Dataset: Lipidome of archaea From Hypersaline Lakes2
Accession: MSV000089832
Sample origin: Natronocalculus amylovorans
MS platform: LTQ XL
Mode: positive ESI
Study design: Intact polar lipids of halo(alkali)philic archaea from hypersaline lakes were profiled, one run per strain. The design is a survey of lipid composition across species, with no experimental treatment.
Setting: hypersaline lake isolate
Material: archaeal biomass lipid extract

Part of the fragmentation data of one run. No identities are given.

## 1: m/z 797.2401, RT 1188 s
172.9688   0.036
343.1730   0.040
345.2571   0.047
355.0155   0.043
401.1898   0.054
453.0522   1.000
454.0665   0.188
591.0696   0.044
647.2888   0.031
685.2048   0.034
699.3790   0.124
700.4877   0.072
712.9960   0.020
741.2454   0.061
742.4136   0.022

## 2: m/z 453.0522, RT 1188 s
98.9766   0.242
111.1204   0.111
113.0697   0.073
125.0905   0.089
127.1296   0.046
138.9649   0.047
141.1487   0.038
153.0735   0.021
155.0136   0.142
166.9524   0.027
169.0831   0.059
172.9448   0.793
173.9163   0.038
182.9478   0.040
197.0209   0.052
210.9770   0.020
355.0469   1.000
356.0496   0.173
435.2500   0.048

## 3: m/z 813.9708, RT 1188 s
453.1344   0.034
475.2372   0.104
537.2571   0.039
538.1945   0.025
539.2347   0.200
540.1383   0.036
735.3338   0.040
776.9787   0.022
794.1694   0.043
795.2130   0.585
796.2176   0.386
797.2939   1.000
811.3303   0.028
812.2787   0.030

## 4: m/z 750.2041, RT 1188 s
366.1614   0.036
367.2241   0.038
368.2044   0.767
406.2430   0.029
475.1164   0.098
476.3202   0.029
671.4446   0.029
672.4255   0.021
731.1984   0.063
733.1188   1.000
734.1845   0.109
748.4238   0.077
750.2022   0.036

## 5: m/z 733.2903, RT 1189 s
155.0147   0.030
169.0455   0.030
173.0324   0.051
182.9961   0.038
197.0423   0.030
211.1128   0.026
337.1540   0.036
339.0447   0.302
340.1332   0.063
355.0674   0.087
357.1053   0.836
358.1436   0.169
435.1711   0.143
453.1328   1.000
454.1317   0.207
635.2581   0.059
636.2186   0.021

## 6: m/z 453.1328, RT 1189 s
94.9811   0.022
98.9935   0.344
108.9735   0.025
111.0897   0.135
113.0362   0.114
125.1022   0.109
127.0461   0.127
139.1806   0.045
140.9834   0.050
153.1421   0.022
155.0959   0.133
167.0689   0.028
172.9305   0.890
183.1376   0.081
196.9471   0.095
210.7513   0.029
299.0531   0.029
355.0607   1.000
356.0457   0.242
435.2392   0.044

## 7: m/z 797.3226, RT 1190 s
172.9602   0.043
343.3106   0.042
345.2955   0.043
355.0602   0.050
401.2402   0.050
453.1467   1.000
454.0792   0.170
577.0445   0.024
591.1157   0.044
647.2419   0.032
685.0718   0.025
697.4166   0.021
699.2826   0.125
700.3912   0.071
741.1860   0.052

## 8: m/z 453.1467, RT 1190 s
98.9215   0.248
111.1149   0.142
113.1198   0.057
125.1063   0.060
127.0538   0.047
138.9736   0.040
141.0254   0.043
153.0668   0.036
154.9613   0.132
169.1081   0.033
172.9039   0.744
182.9199   0.038
196.8935   0.041
210.9914   0.028
355.0489   1.000
356.1083   0.205
435.3026   0.068

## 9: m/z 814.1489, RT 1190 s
453.0891   0.043
475.0774   0.077
537.1586   0.028
538.3719   0.027
539.2248   0.138
540.1982   0.030
735.5528   0.028
795.1902   0.340
796.3256   0.281
797.2656   1.000

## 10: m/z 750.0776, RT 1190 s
366.1559   0.036
368.1842   0.588
406.2504   0.044
453.1241   0.031
475.2200   0.152
476.3323   0.028
663.2298   0.036
671.3544   0.037
730.5596   0.057
731.2842   0.064
733.1151   1.000
734.2391   0.088
748.2563   0.083

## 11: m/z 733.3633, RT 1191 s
154.9595   0.031
169.0201   0.039
173.0269   0.037
183.1657   0.024
196.8983   0.040
210.9355   0.030
224.9408   0.023
337.1215   0.038
339.1177   0.341
340.1324   0.054
355.0102   0.089
357.0866   0.847
358.1475   0.166
435.0616   0.110
436.2556   0.031
453.0621   1.000
454.2056   0.190
635.2214   0.066
636.2944   0.021

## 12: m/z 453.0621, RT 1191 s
99.0101   0.285
111.0189   0.112
112.9366   0.052
127.1329   0.093
139.0053   0.069
140.9115   0.045
152.9623   0.053
155.0036   0.141
172.9230   1.000
173.9030   0.046
193.0652   0.027
196.7718   0.022
211.0707   0.028
224.9995   0.042
299.1574   0.039
337.1819   0.027
355.0910   0.722
356.1318   0.251
435.2835   0.075

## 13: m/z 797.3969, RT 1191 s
172.9703   0.037
343.1945   0.039
345.2362   0.050
355.1150   0.044
401.1411   0.052
453.0691   1.000
454.1091   0.179
591.1132   0.042
647.0267   0.037
685.1874   0.028
699.4255   0.123
700.4365   0.062
741.3235   0.044

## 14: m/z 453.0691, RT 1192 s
97.1167   0.082
98.9424   0.236
111.1455   0.121
113.0057   0.066
125.1068   0.083
127.0998   0.064
139.0815   0.046
141.0354   0.060
153.0959   0.030
154.9036   0.138
166.9920   0.021
168.9495   0.047
173.0068   0.715
182.9542   0.033
196.8796   0.040
211.0643   0.020
299.1736   0.020
354.9970   1.000
356.1817   0.159
435.1824   0.092

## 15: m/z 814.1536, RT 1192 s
453.0316   0.036
475.1295   0.058
537.0016   0.027
538.1137   0.030
539.2081   0.135
540.1237   0.040
794.7354   0.042
795.3807   0.285
796.4390   0.306
797.2249   1.000

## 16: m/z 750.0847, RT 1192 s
365.1092   0.039
366.2633   0.072
367.2560   0.034
368.2205   0.778
406.1072   0.039
453.1082   0.032
454.1558   0.022
475.1397   0.234
476.1231   0.063
663.1704   0.024
664.2179   0.026
671.1011   0.058
672.0396   0.028
715.2772   0.021
731.2025   0.090
732.7219   0.297
733.3561   1.000
734.4450   0.038
748.0667   0.171

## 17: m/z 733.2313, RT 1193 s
155.0754   0.029
173.0302   0.055
183.1160   0.028
197.1123   0.025
210.8706   0.029
337.2553   0.033
339.1051   0.335
340.2244   0.062
355.0859   0.088
357.2068   0.699
358.2076   0.138
435.1637   0.122
436.2084   0.026
453.0941   1.000
454.1348   0.179
635.1321   0.078

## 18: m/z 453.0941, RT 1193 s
97.1128   0.087
98.9945   0.207
111.0846   0.176
113.0580   0.038
125.0279   0.093
127.0456   0.087
139.0384   0.035
141.0755   0.055
153.0785   0.035
155.0641   0.143
167.1051   0.040
169.0771   0.050
172.9537   1.000
182.8894   0.073
196.9217   0.051
225.0282   0.038
280.8902   0.022
337.1080   0.021
354.9961   0.858
356.1849   0.273
435.3047   0.041

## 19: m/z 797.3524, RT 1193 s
172.9131   0.038
343.2156   0.046
345.1968   0.045
355.0337   0.043
401.2087   0.054
453.0353   1.000
454.1917   0.171
591.1833   0.043
647.1916   0.033
685.2681   0.029
699.4225   0.130
700.4168   0.065
741.2562   0.049

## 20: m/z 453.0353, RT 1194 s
97.0875   0.097
98.9710   0.235
111.1472   0.132
113.1012   0.053
125.0944   0.078
127.1528   0.038
139.0352   0.026
153.1054   0.028
154.9330   0.110
169.1056   0.034
172.9135   0.713
181.0180   0.020
183.1421   0.023
197.1488   0.030
210.9408   0.028
355.0223   1.000
356.1036   0.163
435.2086   0.054

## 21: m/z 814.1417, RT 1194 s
453.0048   0.041
475.0857   0.064
537.1524   0.054
538.2067   0.036
539.1748   0.181
540.1550   0.069
795.2438   0.324
796.2643   0.268
797.2281   1.000

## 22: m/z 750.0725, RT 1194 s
366.1591   0.024
367.4008   0.043
368.3027   0.715
395.2018   0.021
406.2308   0.076
457.1844   0.027
473.0240   0.035
475.2039   0.275
476.0934   0.058
663.1344   0.049
671.4736   0.040
730.2819   0.057
731.1905   0.192
732.4957   0.194
733.2430   1.000
734.2434   0.059
747.7051   0.023
748.3336   0.147

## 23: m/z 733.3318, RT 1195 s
154.9607   0.031
168.9986   0.027
172.9806   0.059
183.1452   0.030
197.1075   0.028
211.0511   0.026
337.3345   0.033
339.0802   0.360
340.2023   0.058
355.0015   0.103
357.1970   0.720
358.1667   0.157
435.1776   0.117
436.1403   0.023
453.0814   1.000
454.1469   0.200
635.0945   0.064
636.3176   0.031

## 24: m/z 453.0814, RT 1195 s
97.1241   0.066
99.0649   0.255
109.0662   0.026
113.0691   0.077
125.1460   0.046
127.0223   0.077
139.1208   0.068
140.8895   0.055
153.0842   0.026
154.8846   0.162
167.1039   0.024
168.8278   0.051
172.9212   1.000
182.9325   0.064
196.8649   0.039
355.0861   0.984
355.9577   0.135
435.2740   0.038

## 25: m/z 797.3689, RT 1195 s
172.9544   0.039
343.1704   0.041
345.2739   0.044
355.0189   0.048
401.2233   0.051
453.0839   1.000
454.0367   0.177
591.0906   0.032
685.1719   0.031
699.3160   0.124
700.3692   0.056
741.0707   0.043

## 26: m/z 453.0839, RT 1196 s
95.1043   0.028
99.0450   0.225
111.0938   0.110
124.9661   0.098
127.1019   0.049
139.0680   0.046
141.0043   0.058
153.1121   0.040
154.9826   0.128
169.0556   0.040
172.8631   0.785
174.0534   0.033
183.0968   0.026
197.0262   0.038
211.2194   0.022
225.1206   0.034
337.1206   0.023
355.0413   1.000
356.1447   0.131
435.1455   0.048

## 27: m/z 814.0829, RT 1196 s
453.0764   0.053
475.2664   0.100
537.2131   0.050
538.4073   0.059
539.1398   0.223
540.2485   0.094
735.3915   0.029
736.4887   0.022
793.7267   0.021
795.2442   0.440
796.5115   0.461
797.3624   1.000
811.1697   0.030
812.2393   0.022

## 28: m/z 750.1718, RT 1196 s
364.9238   0.032
366.2034   0.038
367.3526   0.043
368.2223   0.880
406.3279   0.029
453.2148   0.030
473.2220   0.023
475.0627   0.234
476.1400   0.057
663.2396   0.023
671.3116   0.021
714.1419   0.021
731.2465   0.065
733.1334   1.000
734.1817   0.051
748.3580   0.132

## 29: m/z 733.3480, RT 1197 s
154.8424   0.029
168.9460   0.026
172.9643   0.055
183.0146   0.029
197.0657   0.024
337.1310   0.027
339.1090   0.277
340.1722   0.057
355.0456   0.095
357.0715   0.799
358.1106   0.172
435.2283   0.106
436.2311   0.022
453.1584   1.000
454.1472   0.163
635.2604   0.051

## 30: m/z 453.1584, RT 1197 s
95.0717   0.034
97.1311   0.075
99.0601   0.282
111.0392   0.141
113.0613   0.048
125.1063   0.095
126.9907   0.076
139.0781   0.077
141.0614   0.134
152.9631   0.058
154.9438   0.162
167.1978   0.023
168.9096   0.046
173.0560   0.990
182.9163   0.052
211.0198   0.038
222.9444   0.021
280.9709   0.025
355.1376   1.000
356.1766   0.224
435.2305   0.034

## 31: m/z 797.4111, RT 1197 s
173.0003   0.030
343.2117   0.034
345.2768   0.040
355.0607   0.039
401.2556   0.055
453.1105   1.000
454.1331   0.161
591.0549   0.038
647.1452   0.033
685.1616   0.029
699.2905   0.139
700.3512   0.067
741.1819   0.053
742.3569   0.021

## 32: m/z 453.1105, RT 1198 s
97.0941   0.075
99.0273   0.222
111.0068   0.117
125.1027   0.075
126.9437   0.071
139.0279   0.047
141.1306   0.053
153.0552   0.040
155.0282   0.149
166.9554   0.024
169.1550   0.048
172.8961   0.763
183.0704   0.045
197.0833   0.022
355.0130   1.000
356.1501   0.172
435.0746   0.065

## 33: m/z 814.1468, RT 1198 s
453.0784   0.047
473.0763   0.024
475.2144   0.078
537.1769   0.073
538.4066   0.051
539.1031   0.279
540.0929   0.088
541.2960   0.022
735.5015   0.029
736.4702   0.023
793.9482   0.026
795.2558   0.350
796.4822   0.538
797.2879   1.000
811.0475   0.021

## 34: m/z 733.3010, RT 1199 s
155.0263   0.037
169.0442   0.036
173.0402   0.033
182.9273   0.027
197.1547   0.033
211.0919   0.028
337.1501   0.028
339.0542   0.298
340.1621   0.054
355.0518   0.091
357.0621   0.815
358.1547   0.158
435.1759   0.116
453.0416   1.000
454.0073   0.186
634.7018   0.023
635.3307   0.050
636.2759   0.024

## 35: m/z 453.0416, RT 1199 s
97.1337   0.099
98.9811   0.225
109.1454   0.030
113.1375   0.069
125.1212   0.077
126.9052   0.067
139.0154   0.042
141.0677   0.084
153.1633   0.048
154.9541   0.120
168.9743   0.072
172.9136   1.000
183.0889   0.070
196.9251   0.059
197.9812   0.022
281.1851   0.029
299.1116   0.050
337.3870   0.024
355.0653   0.783
356.1522   0.178
435.3156   0.040

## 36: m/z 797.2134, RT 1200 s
172.9097   0.038
343.2034   0.041
345.1895   0.052
354.9965   0.044
401.1766   0.052
453.0643   1.000
454.1078   0.196
591.1762   0.043
647.3216   0.024
685.2762   0.025
699.4276   0.128
700.4318   0.064
741.2249   0.050

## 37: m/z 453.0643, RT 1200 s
99.0053   0.227
111.1176   0.146
112.9540   0.074
125.0955   0.072
127.1077   0.059
139.0797   0.037
141.1250   0.043
152.9227   0.047
154.9541   0.144
169.0360   0.045
172.9222   0.771
173.9017   0.027
183.0845   0.064
197.0142   0.067
210.9761   0.050
354.9955   1.000
356.0678   0.177
435.1633   0.035

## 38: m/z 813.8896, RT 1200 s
338.0745   0.021
428.1141   0.038
429.1465   0.038
453.1467   0.103
473.1432   0.021
475.2144   0.239
516.9615   0.045
537.0922   0.240
538.1758   0.059
539.1185   0.597
540.1795   0.208
541.1854   0.053
735.2882   0.065
736.1070   0.030
776.7401   0.026
793.4262   0.036
794.6165   0.128
795.2454   0.939
796.2773   0.635
797.2595   1.000
803.1978   0.026
807.5989   0.024
811.3793   0.062

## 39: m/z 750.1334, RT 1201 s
350.1651   0.024
364.0954   0.023
365.4236   0.040
366.1041   0.064
367.1137   0.057
368.3157   1.000
406.3005   0.033
453.0090   0.033
473.0726   0.061
475.1816   0.337
476.2073   0.088
663.1821   0.031
664.3441   0.030
671.3685   0.050
672.5408   0.021
715.0948   0.033
730.1473   0.029
731.2597   0.126
732.5309   0.124
733.2402   0.884
748.3807   0.179

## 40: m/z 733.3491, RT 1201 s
155.0000   0.021
168.9906   0.041
173.0288   0.054
183.0071   0.040
197.0269   0.037
210.8840   0.021
337.2377   0.031
339.0417   0.344
340.1473   0.075
355.1496   0.091
357.0990   0.846
358.2396   0.189
435.1459   0.118
453.0846   1.000
454.0471   0.211
635.1329   0.073
636.1873   0.029
